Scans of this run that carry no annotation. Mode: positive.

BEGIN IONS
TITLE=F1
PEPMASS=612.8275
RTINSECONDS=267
110.068 27
120.078 74
129.099 100
136.073 24
141.099 20
169.056 18
169.131 24
185.089 20
185.125 22
186.083 32
201.116 38
205.089 20
215.134 35
217.080 19
226.151 23
240.132 18
248.138 21
258.132 18
266.148 21
276.129 54
301.185 21
538.279 22
END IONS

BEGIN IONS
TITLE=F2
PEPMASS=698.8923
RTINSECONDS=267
110.068 72
120.079 42
127.083 49
129.100 100
138.086 35
155.077 43
159.087 32
169.094 47
169.130 42
171.106 33
173.125 81
175.117 35
199.104 31
201.120 69
213.083 31
226.112 47
226.149 31
229.113 91
230.109 29
243.127 30
253.155 41
258.107 33
END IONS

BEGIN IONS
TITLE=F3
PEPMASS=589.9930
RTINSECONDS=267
110.069 34
120.077 51
127.083 32
129.100 92
136.072 46
143.077 32
147.109 46
155.080 42
159.073 27
171.074 33
173.124 32
185.090 27
187.103 36
201.120 56
213.082 100
229.116 47
246.178 27
284.118 37
325.216 35
441.189 40
471.317 25
528.343 31
END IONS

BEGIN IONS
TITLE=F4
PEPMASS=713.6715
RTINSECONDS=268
120.078 99
121.080 15
129.100 25
207.108 46
213.083 44
226.150 56
235.102 29
249.118 100
250.122 17
277.112 78
278.114 14
284.118 31
320.118 28
346.133 22
364.140 23
383.185 14
407.147 21
471.317 35
472.321 13
578.299 23
578.800 14
642.377 23
END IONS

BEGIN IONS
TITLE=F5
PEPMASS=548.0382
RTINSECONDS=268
110.069 100
120.078 67
129.099 41
141.098 35
147.110 27
169.093 65
173.088 20
173.125 48
181.103 26
187.140 33
201.118 23
209.098 51
215.132 20
262.132 33
280.133 39
298.133 29
308.161 24
365.221 32
393.217 41
476.251 21
506.296 21
533.282 20
END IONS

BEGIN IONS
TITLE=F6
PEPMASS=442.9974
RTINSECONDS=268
110.069 36
120.078 42
127.083 32
129.098 100
130.082 55
136.075 23
141.097 27
143.078 64
147.113 29
155.079 32
159.090 33
173.124 46
183.109 55
185.086 34
201.120 88
213.083 90
226.148 23
227.151 21
229.114 41
265.159 22
283.171 43
344.129 29
END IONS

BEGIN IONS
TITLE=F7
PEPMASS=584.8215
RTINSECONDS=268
101.067 28
110.068 56
120.079 26
129.100 100
141.098 80
169.093 80
169.131 36
171.106 39
173.089 40
173.124 36
181.093 34
185.088 33
187.102 25
195.072 27
197.125 49
199.102 68
201.117 27
227.104 46
270.141 28
327.167 26
425.229 24
558.004 37
END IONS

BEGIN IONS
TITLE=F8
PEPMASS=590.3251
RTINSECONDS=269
110.068 49
120.078 62
127.081 28
129.100 100
136.075 65
143.077 25
147.108 35
155.077 26
159.085 27
173.124 36
185.087 33
187.103 32
199.104 28
201.120 41
213.082 32
226.111 23
226.150 28
249.116 26
256.159 23
427.219 26
469.748 24
539.320 35
END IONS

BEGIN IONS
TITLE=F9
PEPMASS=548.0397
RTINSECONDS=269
110.069 100
120.078 65
129.100 21
130.084 14
141.099 40
169.094 38
173.125 41
181.104 22
187.140 33
201.120 17
209.098 50
215.133 29
223.151 14
262.132 20
280.135 37
296.130 14
298.136 23
365.221 32
393.216 21
476.255 18
506.296 22
533.287 18
END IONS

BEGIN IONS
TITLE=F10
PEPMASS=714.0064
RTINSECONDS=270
120.079 72
129.099 27
136.073 27
169.094 26
173.125 21
175.115 37
189.084 48
199.066 19
207.110 36
213.085 30
217.077 66
226.150 37
235.103 27
249.119 64
277.113 47
284.118 26
314.094 21
332.102 100
346.134 24
355.188 22
407.144 19
471.321 29
END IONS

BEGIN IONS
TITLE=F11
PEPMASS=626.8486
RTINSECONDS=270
120.079 81
129.099 26
136.072 12
143.116 11
147.110 12
169.127 10
173.122 11
177.099 17
183.109 11
189.083 11
205.094 20
215.134 11
233.159 60
261.155 27
262.112 29
263.116 13
381.183 11
541.998 13
622.018 10
623.020 26
624.021 100
625.023 17
END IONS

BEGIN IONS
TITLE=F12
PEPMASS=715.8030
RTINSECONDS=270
120.079 54
129.099 46
136.074 35
154.044 25
173.124 37
175.114 58
189.083 64
199.102 24
201.118 41
207.110 31
213.083 25
217.077 100
226.150 27
235.105 45
249.118 36
272.155 29
299.165 34
332.104 84
332.144 27
346.133 28
364.139 27
471.322 32
END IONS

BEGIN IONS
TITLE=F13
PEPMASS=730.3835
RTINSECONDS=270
110.068 37
120.077 100
129.099 55
133.061 20
136.072 21
141.098 28
169.094 31
169.131 22
173.126 32
181.104 26
183.143 27
187.102 22
197.124 24
209.098 25
214.117 27
216.095 25
226.111 20
226.149 33
337.174 20
340.179 23
411.219 20
597.327 23
END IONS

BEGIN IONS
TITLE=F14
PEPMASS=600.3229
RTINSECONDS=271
110.069 45
120.078 100
129.100 93
138.124 13
147.109 23
171.109 39
183.145 43
185.161 16
191.114 14
209.098 16
210.153 18
211.139 18
213.084 15
223.152 13
228.164 17
230.073 14
242.144 22
260.189 15
270.174 20
343.158 14
370.199 14
489.254 16
END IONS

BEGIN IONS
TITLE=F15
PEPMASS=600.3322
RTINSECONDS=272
110.070 34
120.080 100
129.102 100
130.101 20
147.112 21
157.135 17
171.112 35
181.109 18
183.148 33
191.116 15
197.126 18
201.123 18
207.113 17
209.106 20
213.086 22
223.155 15
242.147 15
251.150 18
260.085 14
260.196 15
270.179 28
366.178 17
END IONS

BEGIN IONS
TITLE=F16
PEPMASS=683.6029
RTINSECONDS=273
110.070 19
120.080 15
129.102 91
130.064 17
130.086 16
136.076 28
147.112 26
159.091 13
166.061 16
167.091 15
186.123 13
197.104 21
200.137 31
201.123 13
208.070 32
217.132 24
218.148 38
225.097 100
226.115 28
337.147 14
388.158 28
531.347 14
END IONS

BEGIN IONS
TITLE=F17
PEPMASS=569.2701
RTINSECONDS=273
93.044 15
110.071 55
111.074 18
120.080 34
129.102 54
130.065 19
136.076 74
159.091 36
183.151 13
185.090 13
191.119 17
201.120 20
207.121 16
219.114 14
235.119 18
237.122 100
264.106 14
275.106 13
285.131 15
294.188 13
300.156 20
567.322 14
END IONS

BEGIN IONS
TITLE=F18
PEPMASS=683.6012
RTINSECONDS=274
110.071 24
120.081 15
129.102 76
136.076 38
147.112 21
152.079 14
159.090 19
166.059 14
169.098 16
173.129 14
185.091 19
197.103 24
200.138 29
208.070 35
213.087 23
217.134 27
218.148 25
225.097 100
245.128 17
283.177 14
314.147 22
388.161 19
END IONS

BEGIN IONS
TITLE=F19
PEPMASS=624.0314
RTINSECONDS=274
393.968 3
413.976 2
475.991 3
477.988 4
540.005 11
558.014 4
622.029 100
624.033 2
END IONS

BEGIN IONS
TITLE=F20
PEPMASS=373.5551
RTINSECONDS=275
102.053 19
120.081 57
121.088 25
129.102 100
130.086 17
141.103 25
155.117 29
159.087 17
166.113 19
169.099 18
173.091 30
183.112 87
184.118 23
200.136 36
201.086 50
204.133 40
211.102 19
215.135 27
243.132 17
276.169 26
296.937 18
332.230 32
END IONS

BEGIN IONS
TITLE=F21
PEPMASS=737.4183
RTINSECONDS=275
110.072 29
120.081 36
129.101 100
136.076 36
141.102 27
145.098 32
157.097 23
167.083 31
171.111 33
173.092 79
173.130 23
183.147 31
186.124 40
201.124 29
227.105 26
229.114 30
266.144 25
284.161 30
301.144 23
416.282 38
428.246 24
456.249 31
END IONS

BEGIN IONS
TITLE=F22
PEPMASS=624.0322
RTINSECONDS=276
393.970 3
455.985 2
475.991 3
477.988 4
540.005 11
558.015 4
622.030 100
624.032 2
END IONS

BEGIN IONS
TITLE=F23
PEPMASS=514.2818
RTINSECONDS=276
110.071 39
120.079 34
129.101 100
136.076 77
155.084 52
159.076 28
169.130 29
173.088 24
173.129 35
175.115 48
185.091 27
201.121 39
211.142 26
213.086 77
244.168 26
270.109 26
301.187 39
310.176 27
343.161 28
387.233 31
429.278 29
441.198 41
END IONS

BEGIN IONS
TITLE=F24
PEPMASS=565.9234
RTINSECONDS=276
110.069 23
120.079 100
129.101 53
136.075 21
166.088 23
177.101 69
181.097 17
183.147 28
185.092 20
185.169 18
187.104 18
198.125 17
199.073 17
201.123 38
205.094 22
213.089 35
227.099 24
230.078 18
231.096 19
298.138 16
312.152 19
426.252 17
END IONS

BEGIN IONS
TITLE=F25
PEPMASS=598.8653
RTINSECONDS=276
110.071 22
120.080 48
129.102 100
136.075 28
159.089 43
171.111 29
173.130 24
183.149 33
185.094 28
185.164 63
187.070 19
187.108 38
201.120 66
211.142 24
213.088 24
213.158 44
215.137 24
226.153 23
243.134 20
357.247 34
370.168 21
458.303 20
END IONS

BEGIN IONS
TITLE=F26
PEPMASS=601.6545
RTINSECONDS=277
110.071 40
120.081 57
129.102 100
136.072 32
147.112 34
157.095 42
169.097 23
173.129 26
183.113 32
185.090 39
185.164 75
186.167 26
187.109 25
199.106 37
201.121 58
213.085 34
213.162 23
215.137 33
226.156 24
227.105 24
243.131 29
357.251 33
END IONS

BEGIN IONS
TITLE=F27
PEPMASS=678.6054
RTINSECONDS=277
103.055 28
110.072 55
120.080 63
129.102 30
136.074 100
155.082 25
169.097 25
169.133 23
173.127 25
185.092 23
185.163 74
187.106 25
201.121 25
213.090 22
213.160 40
216.096 34
217.077 41
226.153 28
229.114 25
235.117 34
325.150 24
445.186 22
END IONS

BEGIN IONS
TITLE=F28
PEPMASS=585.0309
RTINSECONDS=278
110.071 61
120.080 100
129.101 47
136.076 36
147.110 32
157.097 26
159.090 79
170.061 27
171.111 30
183.148 26
185.089 28
187.107 63
201.123 35
213.087 46
225.096 29
226.152 39
234.131 35
235.113 32
289.130 28
306.155 35
317.129 27
513.231 34
END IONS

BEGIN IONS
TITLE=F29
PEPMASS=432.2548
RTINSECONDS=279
104.052 26
129.102 100
136.075 48
181.132 20
183.149 90
197.160 17
210.159 27
211.142 34
222.093 84
238.151 11
245.189 15
254.148 14
256.169 21
267.113 60
292.162 30
295.108 14
302.153 11
342.180 18
342.238 29
373.219 12
391.233 38
417.208 14
END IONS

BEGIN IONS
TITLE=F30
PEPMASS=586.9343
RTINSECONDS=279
110.071 27
120.081 53
129.102 31
130.065 29
132.082 20
136.075 26
159.090 100
170.061 37
173.126 25
185.090 26
187.106 34
213.082 20
215.100 33
234.129 23
235.111 30
289.133 18
290.138 19
306.159 28
330.125 32
361.199 27
432.153 22
558.016 26
END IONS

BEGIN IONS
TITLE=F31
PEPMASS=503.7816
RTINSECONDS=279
120.080 64
127.086 35
129.101 100
129.119 35
141.066 28
153.062 39
158.093 36
169.131 32
175.119 38
187.107 30
189.086 52
209.101 28
216.139 41
217.081 74
242.146 34
265.156 28
266.147 36
283.173 28
284.157 38
308.169 36
382.207 31
383.220 33
END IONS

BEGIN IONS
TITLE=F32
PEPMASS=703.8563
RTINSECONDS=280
110.071 41
120.081 25
129.103 35
136.075 100
141.101 20
155.080 13
169.131 26
183.110 19
185.165 74
186.089 14
186.169 14
193.095 31
197.126 14
199.179 17
201.122 21
213.085 21
213.160 44
227.178 17
283.140 20
433.250 17
639.294 14
639.787 22
END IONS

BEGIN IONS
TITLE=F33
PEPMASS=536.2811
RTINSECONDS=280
104.053 15
120.081 49
129.102 10
130.065 7
147.113 8
171.113 9
181.096 11
199.107 9
206.099 45
207.108 9
230.149 8
233.164 12
248.160 27
251.121 100
252.123 15
279.115 18
282.144 11
330.180 8
349.206 13
428.249 8
446.260 53
447.263 11
END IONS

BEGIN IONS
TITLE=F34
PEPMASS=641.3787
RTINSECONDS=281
110.071 50
115.086 32
127.084 33
129.101 100
136.074 33
155.083 44
159.091 86
173.126 29
185.090 30
185.165 56
213.084 45
215.135 37
226.155 42
229.116 51
341.162 29
427.249 35
442.212 45
443.207 28
535.301 44
535.809 33
570.304 28
602.023 39
END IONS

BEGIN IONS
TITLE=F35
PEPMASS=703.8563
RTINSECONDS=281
104.051 30
110.072 39
115.085 24
120.082 40
129.102 54
136.077 68
143.080 25
143.116 24
155.081 42
159.090 24
169.101 28
185.128 27
185.163 100
197.127 34
213.158 36
229.115 34
235.111 25
244.087 27
283.134 33
329.141 29
562.755 32
640.293 28
END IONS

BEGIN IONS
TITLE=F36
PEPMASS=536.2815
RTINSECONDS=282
104.053 20
120.081 63
129.102 12
130.065 11
147.112 16
158.096 9
171.112 10
181.096 15
199.107 12
206.099 51
207.108 13
230.149 10
233.164 13
248.160 31
251.120 100
252.123 13
279.115 18
282.144 12
330.180 10
349.206 12
446.259 49
447.261 12
END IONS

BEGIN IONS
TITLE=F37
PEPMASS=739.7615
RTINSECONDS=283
129.102 32
130.105 12
141.101 10
153.102 12
169.096 13
197.128 12
199.179 10
201.104 11
226.154 21
229.100 16
256.167 31
275.170 19
294.182 16
328.168 19
355.197 12
471.288 19
526.298 11
568.344 100
569.344 18
570.348 11
652.368 14
668.419 10
END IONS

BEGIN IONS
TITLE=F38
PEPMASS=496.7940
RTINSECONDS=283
101.070 31
110.073 28
120.081 58
121.081 22
129.100 100
136.075 43
152.142 27
157.104 22
159.075 27
167.080 22
175.123 30
180.101 41
181.136 22
183.149 47
201.121 27
203.068 23
209.101 27
244.090 27
258.146 22
283.113 25
287.131 27
341.172 32
END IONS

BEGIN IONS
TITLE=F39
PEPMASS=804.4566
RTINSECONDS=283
120.080 100
129.102 70
136.073 28
159.090 22
165.099 28
173.129 26
186.085 41
201.124 22
235.121 22
276.131 80
286.136 22
299.171 67
314.142 30
390.177 42
410.204 37
412.256 23
418.249 24
433.216 29
461.213 74
574.295 49
575.298 21
687.381 42
END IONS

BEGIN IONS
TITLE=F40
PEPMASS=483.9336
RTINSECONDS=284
101.072 23
120.081 59
129.102 100
136.075 65
141.065 52
156.100 22
159.076 25
182.128 28
199.177 38
200.139 28
201.122 81
202.124 23
207.113 98
227.175 25
229.116 32
235.109 25
242.187 33
249.160 30
257.199 44
298.207 25
323.207 24
329.186 28
END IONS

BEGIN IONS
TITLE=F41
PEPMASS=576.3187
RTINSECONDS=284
110.070 86
120.080 61
129.102 100
159.091 52
164.119 29
166.059 28
169.135 26
173.125 27
183.146 29
185.164 61
186.124 32
187.107 27
187.146 36
197.126 24
201.123 26
209.100 23
213.085 24
223.156 26
237.131 44
249.129 24
251.149 34
280.140 27
END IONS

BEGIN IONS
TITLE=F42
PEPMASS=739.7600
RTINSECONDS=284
104.053 41
120.080 52
129.101 40
130.084 42
130.105 34
136.076 100
143.118 35
155.081 41
159.090 40
169.130 39
171.148 56
173.090 39
199.106 43
199.142 38
201.119 48
226.151 60
256.162 41
270.143 36
427.236 37
568.343 82
569.346 37
682.362 36
END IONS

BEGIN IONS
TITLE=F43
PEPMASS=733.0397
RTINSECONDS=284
120.080 53
129.102 45
147.112 16
155.082 31
169.133 17
200.138 16
213.086 24
216.096 20
217.082 17
217.132 100
218.134 26
226.119 18
227.100 19
229.119 21
230.111 20
245.129 71
258.142 22
261.158 16
276.154 16
358.209 17
471.239 18
487.247 23
END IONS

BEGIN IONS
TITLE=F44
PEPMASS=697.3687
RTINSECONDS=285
110.070 27
120.079 66
129.065 18
129.102 100
136.073 18
139.083 19
159.090 25
169.100 19
171.111 20
173.128 23
185.090 26
187.105 36
199.105 18
201.084 18
207.114 23
235.107 34
240.129 21
242.186 18
277.126 18
316.147 19
341.146 18
585.859 18
END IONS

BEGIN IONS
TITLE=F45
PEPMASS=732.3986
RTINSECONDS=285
110.070 26
120.081 41
129.101 76
136.075 61
147.111 25
155.080 20
159.089 19
173.125 22
185.091 25
199.110 19
200.137 26
215.137 29
217.132 100
226.115 21
233.162 26
243.133 27
244.162 21
245.126 86
258.107 25
258.144 19
576.335 21
614.343 28
END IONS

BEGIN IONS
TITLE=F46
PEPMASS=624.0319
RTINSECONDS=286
393.969 3
455.986 3
475.993 3
477.988 4
540.005 11
558.015 4
622.029 100
624.032 2
END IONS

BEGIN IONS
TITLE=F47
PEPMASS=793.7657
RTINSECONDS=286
110.076 32
129.104 68
130.060 38
136.073 31
167.126 25
169.096 25
183.149 72
185.165 26
187.104 32
211.143 100
212.102 62
213.089 37
213.158 38
226.120 36
243.133 67
244.133 31
310.216 35
383.264 29
395.298 27
411.254 35
711.936 33
729.925 32
END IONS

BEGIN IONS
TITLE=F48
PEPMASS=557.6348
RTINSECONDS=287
110.071 27
120.080 100
121.083 14
129.102 17
130.087 7
147.112 11
171.112 25
181.106 9
185.164 57
191.118 10
203.065 7
207.112 7
209.102 14
213.159 18
223.156 10
242.150 7
251.149 10
260.087 10
260.196 9
276.133 7
366.173 8
489.264 7
END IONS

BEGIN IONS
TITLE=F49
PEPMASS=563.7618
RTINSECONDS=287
101.075 21
110.071 47
120.081 63
129.101 69
136.074 79
137.077 18
166.062 22
169.096 20
171.080 19
174.093 22
183.112 22
192.098 30
199.069 18
227.175 19
235.116 49
237.121 100
257.139 19
265.119 18
285.132 28
364.174 18
382.188 22
400.158 34
END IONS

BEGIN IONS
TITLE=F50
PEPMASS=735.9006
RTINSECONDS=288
110.071 41
120.082 59
129.101 100
130.105 31
136.075 34
143.121 35
155.081 36
159.089 44
171.112 35
173.126 34
187.105 77
201.122 54
203.120 75
213.088 34
229.126 29
230.111 45
272.156 30
299.169 30
301.191 44
344.147 33
372.215 34
471.254 29
END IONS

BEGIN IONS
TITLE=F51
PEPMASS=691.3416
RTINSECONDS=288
110.074 15
120.082 42
129.103 26
130.066 31
155.083 17
159.094 100
160.096 23
170.063 30
175.120 15
185.095 21
187.110 51
203.067 19
215.106 37
234.130 47
235.113 21
244.115 16
263.106 34
289.137 42
306.164 35
330.134 30
432.161 18
449.190 15
END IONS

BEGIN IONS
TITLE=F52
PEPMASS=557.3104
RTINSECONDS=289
104.054 17
110.073 38
120.081 100
127.087 24
129.104 51
136.078 41
143.119 17
155.081 19
171.113 19
175.124 37
185.059 17
185.167 25
186.093 23
201.126 28
203.066 16
203.125 26
209.106 17
235.113 18
287.145 16
317.158 16
401.290 16
454.266 16
END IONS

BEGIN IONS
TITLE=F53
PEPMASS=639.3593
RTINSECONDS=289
120.082 40
129.104 27
167.083 14
169.135 70
172.117 15
173.132 23
175.121 25
185.095 24
201.124 22
206.102 18
217.139 100
218.142 19
219.151 42
245.137 61
246.139 16
247.146 33
251.123 43
279.121 23
362.175 14
392.205 25
399.227 15
602.025 17
END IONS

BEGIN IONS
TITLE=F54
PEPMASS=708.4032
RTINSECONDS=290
110.072 7
120.083 71
129.104 34
159.116 10
187.109 9
201.125 9
215.144 8
216.136 9
233.168 100
234.173 14
261.163 71
262.165 16
270.148 16
310.180 11
317.187 7
332.201 17
357.182 8
397.214 8
401.225 12
410.204 8
498.266 9
611.348 7
END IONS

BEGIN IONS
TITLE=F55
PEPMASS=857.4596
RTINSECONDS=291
102.057 17
110.074 14
129.103 37
173.130 20
199.075 13
216.101 34
223.157 15
226.124 14
243.136 17
244.095 100
285.163 12
329.130 13
340.156 13
356.151 15
357.181 50
361.212 13
381.124 12
414.204 34
415.203 14
527.292 15
614.323 12
644.402 13
END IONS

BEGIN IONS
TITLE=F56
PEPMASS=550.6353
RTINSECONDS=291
110.073 55
120.083 64
127.088 58
129.104 100
136.078 24
155.084 75
155.121 29
158.102 58
169.099 31
173.129 60
183.081 24
183.152 47
200.141 34
201.092 25
201.124 28
203.124 84
240.177 35
243.137 23
244.095 22
259.093 24
262.147 25
330.141 27
END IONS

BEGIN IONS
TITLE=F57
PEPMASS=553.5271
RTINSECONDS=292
102.055 12
104.053 13
110.071 33
111.077 13
120.081 13
127.087 52
129.102 48
136.075 14
155.081 47
155.116 12
158.098 57
183.149 20
185.126 12
200.139 16
201.085 13
203.120 100
231.098 13
243.134 14
254.151 15
259.089 18
312.122 13
330.134 26
END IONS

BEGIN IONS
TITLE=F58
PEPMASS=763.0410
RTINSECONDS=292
120.080 100
129.102 77
136.075 36
159.087 27
167.078 21
185.089 35
201.124 34
213.087 70
216.097 19
226.116 31
226.153 46
249.123 25
267.147 57
284.124 41
295.143 57
320.125 23
326.172 20
383.189 20
389.135 19
396.221 19
560.256 22
677.957 20
END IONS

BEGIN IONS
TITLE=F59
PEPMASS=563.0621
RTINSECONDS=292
102.054 18
120.080 44
129.103 100
130.063 16
130.102 26
132.107 17
136.075 33
159.092 28
167.080 28
183.149 21
197.130 19
200.103 18
201.124 19
209.090 18
211.110 17
226.118 22
229.117 24
239.153 17
240.134 26
245.131 16
283.141 17
344.165 19
END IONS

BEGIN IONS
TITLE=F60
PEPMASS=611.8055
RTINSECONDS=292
110.071 31
120.081 50
129.101 84
136.075 100
137.078 28
143.118 29
159.091 54
159.114 25
175.117 45
185.163 39
201.121 37
213.087 26
230.149 26
232.063 24
245.074 35
265.121 29
293.114 28
318.091 35
376.721 28
443.279 25
506.794 30
507.297 25
END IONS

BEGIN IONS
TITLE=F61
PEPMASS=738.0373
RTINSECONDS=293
110.072 53
129.101 100
141.100 31
155.080 59
158.098 64
169.132 61
173.091 30
173.127 31
175.118 31
181.096 31
185.088 43
203.120 71
211.141 46
215.140 40
221.093 36
226.115 46
226.153 32
231.121 34
234.121 30
240.131 31
325.182 32
330.135 37
END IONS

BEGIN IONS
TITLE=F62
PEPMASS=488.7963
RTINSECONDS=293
124.111 16
129.102 78
130.106 10
136.075 30
169.133 100
170.136 17
172.114 14
181.133 10
183.149 57
197.128 15
211.143 47
217.135 70
218.138 10
245.131 16
245.185 21
254.148 11
256.164 23
267.115 29
292.164 42
342.236 52
373.221 12
391.231 23
END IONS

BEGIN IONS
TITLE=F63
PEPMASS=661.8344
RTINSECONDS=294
104.052 17
120.080 49
121.083 18
129.101 100
136.075 23
188.102 22
198.086 28
200.102 17
201.067 28
216.093 23
217.132 19
221.128 20
226.116 33
226.154 25
229.117 23
240.134 18
246.089 21
276.168 20
277.116 19
315.165 33
376.184 16
621.340 16
END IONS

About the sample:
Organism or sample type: Homo sapiens
Instrument: maXis
Preparation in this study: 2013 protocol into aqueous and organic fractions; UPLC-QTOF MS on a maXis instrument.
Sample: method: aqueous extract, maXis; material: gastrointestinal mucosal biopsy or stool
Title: Human dataset
Keywords: Human, Gastrointestinal tract
